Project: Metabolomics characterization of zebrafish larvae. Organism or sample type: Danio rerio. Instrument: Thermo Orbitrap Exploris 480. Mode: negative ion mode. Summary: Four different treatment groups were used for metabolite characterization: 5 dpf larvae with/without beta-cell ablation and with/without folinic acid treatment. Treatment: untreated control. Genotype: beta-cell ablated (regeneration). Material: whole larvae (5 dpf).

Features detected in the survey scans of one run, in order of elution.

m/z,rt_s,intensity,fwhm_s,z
178.973,447,1.9e5,14,-
205.989,447,1.9e5,4,-
382.114,447,1.3e5,5,-
342.071,447,9.2e4,5,-
347.013,447,9.0e4,5,-
196.895,448,5.3e5,7,-
361.452,448,5.0e5,4,2
625.934,448,4.7e5,5,1
520.004,448,4.1e5,5,-
264.039,448,3.7e5,5,-
276.937,448,2.9e5,3,-
238.981,448,2.7e5,5,-
264.474,448,2.6e5,5,-
260.089,448,2.2e5,5,-
175.946,448,1.7e5,6,-
199.001,448,1.5e5,4,-
314.881,448,1.4e5,3,-
300.455,448,1.4e5,5,-
262.032,448,1.2e5,5,-
301.953,448,8.8e4,6,-
226.100,448,8.2e4,3,-
319.973,448,4.8e5,3,-
516.973,448,4.8e5,4,2
292.488,448,4.7e5,5,-
285.977,448,4.7e5,4,2
219.023,448,4.5e5,5,-
301.475,448,3.3e5,4,-
202.120,448,2.5e5,9,-
240.107,448,2.2e5,3,-
320.453,448,2.0e5,4,-
191.067,448,1.8e5,3,-
260.000,448,1.4e5,5,-
294.485,448,1.4e5,5,-
642.092,448,1.4e5,126,-
147.030,448,1.3e5,20,-
136.024,448,1.3e5,20,-
280.450,448,1.3e5,7,-
280.950,448,1.2e5,5,-
207.015,448,1.1e5,8,-
163.025,448,1.1e5,18,-
99.009,448,9.4e4,8,-
224.965,448,9.4e4,3,-
313.995,448,9.2e4,3,-
291.987,448,8.7e4,4,-
329.938,448,8.3e4,3,-
197.895,448,7.9e4,3,-
320.110,448,6.7e4,5,-
587.979,449,6.1e5,4,1
445.053,449,4.1e5,4,-
198.983,449,3.8e5,14,-
270.985,449,2.2e5,5,-
709.121,449,1.7e5,3,-
135.030,449,1.6e5,16,-
187.010,449,1.4e5,9,-
115.004,449,1.1e5,23,-
565.960,449,1.0e5,4,-
393.490,449,9.8e4,3,-
543.944,449,8.5e4,4,-
119.017,449,7.6e4,75,-
602.997,449,6.8e4,5,-
111.020,449,6.3e4,57,-
212.085,450,5.6e5,3,-
311.080,450,4.9e5,4,-
312.083,450,4.1e5,5,-
635.188,450,3.9e5,5,-
623.167,450,2.8e5,4,-
316.589,450,2.7e5,4,-
172.958,450,2.6e5,3,-
196.994,450,2.0e5,3,-
310.003,450,1.9e5,5,-
346.054,450,1.8e5,5,-
582.575,450,1.7e5,3,-
310.578,450,1.7e5,3,-
735.171,450,1.7e5,3,-
252.993,450,1.5e5,6,-
234.914,450,1.5e5,3,-
569.551,450,1.4e5,3,-
527.970,450,1.3e5,5,-
634.184,450,1.3e5,3,-
134.018,450,1.2e5,21,-
70.800,450,1.1e5,3,-
166.995,450,1.0e5,12,-
186.008,450,9.6e4,11,-
577.169,450,8.1e4,3,-
478.004,450,7.9e4,5,-
255.039,450,7.7e4,5,-
272.089,450,7.2e4,4,-
171.006,450,5.7e4,7,-
169.995,450,1.1e5,10,-
333.029,450,9.4e4,4,-
121.033,451,1.8e5,18,-
886.134,451,1.7e5,6,-
269.089,451,1.5e5,6,-
659.028,451,9.0e4,4,-
329.010,451,7.9e4,4,-
248.023,451,5.7e4,3,-
166.088,452,5.8e5,4,-
350.107,452,5.7e5,4,-
111.009,452,4.9e5,9,-
240.977,452,2.4e5,6,-
265.068,452,2.4e5,4,-
91.044,452,2.0e5,5,-
159.077,452,1.9e5,5,-
373.102,452,1.7e5,4,-
258.075,452,1.5e5,5,-
885.825,452,1.5e5,3,-
278.976,452,1.5e5,5,-
492.983,452,1.3e5,4,-
337.083,452,1.3e5,4,-
450.162,452,1.1e5,3,-
261.109,452,1.0e5,3,-
359.109,452,1.0e5,3,-
306.462,452,9.9e4,5,-
257.114,452,9.4e4,5,-
347.121,452,9.2e4,4,-
165.085,452,8.1e4,5,-
564.951,452,8.0e4,4,-
144.067,452,6.9e4,5,-
188.035,452,6.5e4,4,-
317.110,452,6.1e4,5,-
191.034,452,6.1e4,10,-
135.042,452,5.7e4,7,-
185.011,452,5.5e4,11,-
116.035,452,5.3e4,5,-
273.465,453,4.0e5,5,2
189.052,453,2.6e5,4,-
220.119,453,2.5e5,4,-
271.070,453,2.3e5,6,1
885.980,453,1.8e5,4,-
261.132,453,1.5e5,3,-
166.095,453,1.4e5,4,-
300.950,453,1.3e5,6,-
250.021,453,1.0e5,6,-
291.167,453,9.4e4,4,-
288.051,453,8.2e4,4,-
457.085,453,7.2e4,3,-
349.104,453,7.0e4,5,-
287.484,453,6.3e4,3,-
131.059,453,6.3e4,4,-
91.004,453,5.3e4,16,-
251.962,453,2.1e5,5,-
101.024,453,2.0e5,38,-
203.104,453,1.7e5,4,-
281.972,453,1.4e5,4,-
886.212,453,1.1e5,3,-
212.065,453,7.3e4,5,-
103.004,453,6.5e4,14,-
321.060,454,1.4e5,11,-
246.489,454,1.4e5,5,-
206.103,454,1.4e5,4,-
355.088,454,1.4e5,5,-
265.995,454,9.4e4,4,-
146.082,454,7.9e4,4,-
256.902,454,7.0e4,13,-
287.125,455,5.8e5,5,1
481.977,455,4.7e5,5,-
307.981,455,1.3e5,7,-
318.965,455,9.3e4,5,-
886.057,455,7.8e4,3,-
385.102,455,6.8e4,5,-
287.492,455,5.5e4,4,-
341.076,455,4.3e5,5,1
402.011,455,1.7e5,6,-
494.001,455,1.5e5,5,-
486.220,455,9.7e4,4,-
149.072,455,9.4e4,5,-
272.973,455,8.9e4,5,-
281.480,455,8.3e4,5,-
195.114,456,1.0e5,5,-
809.808,456,9.0e4,5,-
334.437,456,8.8e4,9,-
513.314,456,8.3e4,5,-
384.118,456,7.8e4,3,-
281.031,456,6.9e4,4,-
303.096,456,5.7e4,6,-
275.945,456,5.5e4,5,-
173.009,457,2.5e5,18,-
810.811,457,2.3e5,5,-
289.116,457,1.6e5,5,-
810.309,457,1.5e5,4,-
226.128,457,9.1e4,4,-
278.983,457,7.4e4,5,-
532.158,457,7.1e4,4,-
202.091,457,6.3e4,10,-
271.473,457,1.0e5,6,-
301.484,457,9.6e4,7,2
195.033,457,7.4e4,14,-
194.937,457,5.4e4,6,-
102.056,458,6.0e5,5,-
111.009,458,5.4e5,7,-
521.983,458,5.4e5,7,1
216.028,458,4.7e5,5,1
196.037,458,4.5e5,18,-
442.017,458,2.8e5,6,1
196.895,458,2.3e5,5,-
537.002,458,2.3e5,6,-
457.036,458,1.7e5,6,-
397.114,458,1.2e5,5,-
170.013,458,1.1e5,5,-
232.014,458,6.7e4,6,-
285.972,458,6.4e4,3,-
219.978,458,6.2e4,6,-
156.028,458,5.7e4,7,-
193.984,458,5.5e4,4,-
123.061,459,4.6e5,7,-
180.095,459,3.5e5,5,-
331.128,459,3.5e5,4,1
77.029,459,3.2e5,5,-
189.088,459,3.2e5,5,-
375.154,459,2.4e5,4,-
217.989,459,1.2e5,7,-
129.019,459,1.0e5,15,-
452.049,459,8.3e4,5,-
181.107,459,2.3e5,5,-
294.077,459,9.7e4,4,-
179.092,459,5.6e4,4,-
180.104,459,5.4e4,4,-
439.097,460,4.9e5,5,1
894.345,460,4.3e5,5,2
164.039,460,3.1e5,7,-
452.121,460,1.5e5,5,-
893.342,460,1.4e5,5,2
280.088,460,1.1e5,5,-
389.168,460,7.4e4,5,-
892.840,460,6.3e4,5,-
402.165,461,5.4e5,3,-
518.143,461,4.5e5,5,-
365.134,461,2.9e5,4,-
286.081,461,2.3e5,5,-
341.109,461,1.5e5,5,-
175.072,461,1.2e5,5,-
517.140,461,9.4e4,4,-
505.118,461,7.7e4,3,-
457.131,461,6.6e4,4,-
286.103,461,5.5e4,3,-
364.131,461,5.4e4,5,-
85.004,461,5.9e5,11,-
227.065,461,2.0e5,7,-
408.206,461,1.4e5,5,-
280.995,461,1.3e5,7,-
336.510,461,7.7e4,5,-
257.091,461,7.3e4,3,-
332.103,461,6.3e4,5,-
97.041,461,5.9e4,59,-
151.076,461,5.3e4,6,-
120.032,462,2.2e5,7,-
104.035,462,1.6e5,3,-
101.072,462,6.6e4,3,-
437.102,462,5.9e4,5,-
291.131,463,6.0e5,5,1
128.035,463,5.5e5,6,1
438.105,463,3.2e5,5,-
313.113,463,2.7e5,5,-
250.050,463,1.9e5,7,-
298.142,463,8.9e4,5,-
373.209,463,7.0e4,4,-
301.117,463,6.5e4,6,-
109.041,463,3.6e5,6,1
151.069,463,2.9e5,5,-
146.059,463,2.8e5,5,-
265.021,463,2.5e5,7,-
312.026,463,1.9e5,5,-
134.062,463,1.7e5,5,-
220.062,463,1.5e5,4,-
329.087,463,1.5e5,5,-
403.195,463,9.5e4,5,-
125.036,463,9.0e4,7,-
182.059,463,8.2e4,7,-
303.051,463,8.1e4,6,-
323.078,463,7.6e4,6,-
213.049,463,7.4e4,9,-
378.013,463,6.8e4,8,-
335.139,463,6.2e4,4,-
229.060,463,5.8e4,7,-
287.074,463,5.6e4,5,-
84.045,463,5.3e4,7,-
241.050,463,5.3e4,6,-
383.114,464,7.7e4,6,-
255.139,465,1.2e5,5,-
211.109,465,7.4e4,5,-
145.008,465,7.2e4,20,-
272.087,465,5.9e4,5,-
256.130,465,5.4e4,6,-
287.101,466,2.3e5,5,1
314.113,466,6.5e4,10,-
648.268,467,5.1e5,5,1
265.056,467,2.8e5,7,-
647.767,467,2.7e5,6,-
202.012,467,2.5e5,5,-
678.279,467,1.7e5,5,-
272.065,467,1.6e5,5,-
374.075,467,1.5e5,6,-
677.777,467,1.2e5,4,-
113.036,467,1.2e5,6,-
108.042,467,1.2e5,6,-
275.094,467,1.1e5,6,-
671.271,467,1.0e5,4,-
161.057,467,1.0e5,5,-
837.848,467,9.3e4,5,2
639.262,467,7.5e4,5,-
646.764,467,6.8e4,5,-
697.257,467,6.3e4,6,-
670.770,467,5.9e4,5,-
186.038,467,5.6e4,8,-
239.046,467,5.5e4,5,-
229.023,467,2.4e5,7,-
647.265,467,9.6e4,6,-
257.070,467,7.7e4,6,-
387.200,467,7.6e4,3,-
137.054,468,2.4e5,7,-
223.994,468,7.2e4,6,-
114.020,468,7.0e4,14,-
240.120,468,6.9e4,5,-
342.120,469,2.3e5,5,1
222.062,469,1.6e5,5,-
85.004,469,5.6e5,8,1
239.077,469,1.7e5,5,-
384.099,469,1.2e5,6,-
722.798,470,8.1e4,5,-
188.068,470,6.3e4,4,-
784.326,470,6.3e4,6,2
781.293,471,4.1e5,6,1
761.813,471,3.0e5,6,2
755.308,471,2.9e5,5,1
780.791,471,2.3e5,6,-
730.298,471,2.2e5,6,-
754.806,471,1.8e5,6,-
761.312,471,1.3e5,6,-
196.895,471,1.2e5,12,-
780.289,471,1.1e5,5,-
753.806,471,9.0e4,6,2
81.368,471,7.6e4,3,-
760.810,471,7.4e4,5,-
729.294,471,6.3e4,5,-
669.774,471,6.1e4,3,2
730.800,471,3.2e5,6,-
112.986,471,2.0e5,38,-
723.299,471,1.4e5,6,-
120.032,472,2.1e5,6,-
140.986,472,1.6e5,95,-
252.924,472,8.7e4,10,-
234.914,472,6.3e4,9,-
202.091,472,6.3e4,4,-
90.704,472,5.3e4,6,-
401.130,473,1.7e5,6,1
127.001,473,1.5e5,18,-
116.929,473,1.2e5,27,-
729.796,473,9.8e4,6,-
99.009,473,7.2e4,56,-
156.997,474,1.8e5,23,-
341.109,474,9.9e4,7,-
156.001,474,7.4e4,76,-
387.114,474,7.3e4,6,-
838.842,474,2.5e5,6,2
864.326,474,2.1e5,6,-
439.086,474,1.4e5,6,1
844.846,474,1.3e5,6,-
806.834,474,1.1e5,4,2
863.824,474,1.1e5,6,-
174.954,474,8.4e4,11,-
812.828,474,7.6e4,6,-
176.949,474,7.5e4,11,-
158.939,474,7.2e4,21,-
814.334,475,4.9e5,6,-
864.828,475,4.4e5,5,2
845.348,475,2.6e5,6,2
813.832,475,2.5e5,6,-
179.038,475,1.7e5,94,-
90.706,475,1.6e5,5,-
813.331,475,1.5e5,6,-
90.650,475,1.1e5,5,-
96.976,475,1.1e5,17,-
384.115,475,7.9e4,6,-
104.043,476,1.4e5,78,-
837.340,476,8.9e4,5,2
365.052,476,7.6e4,33,-
202.066,476,6.6e4,39,-
863.323,476,6.3e4,6,-
810.746,476,5.5e4,4,-
761.757,476,2.0e5,4,2
357.178,476,1.7e5,5,1
265.075,476,9.8e4,83,-
888.297,476,8.9e4,5,3
711.233,476,8.1e4,4,2
96.009,476,5.3e4,25,-
179.056,477,5.9e5,6,1
239.077,477,5.3e5,5,1
353.149,477,2.1e5,7,-
451.126,477,1.7e5,6,-
318.169,477,8.8e4,6,-
399.155,477,7.3e4,6,-
222.062,478,4.8e5,5,1
413.170,478,1.6e5,7,-
302.147,478,8.0e4,4,-
229.094,478,6.4e4,11,-
898.872,478,3.7e5,6,-
898.370,478,2.0e5,6,-
897.367,478,8.2e4,5,2
277.033,478,7.9e4,4,-
100.043,478,5.3e4,5,-
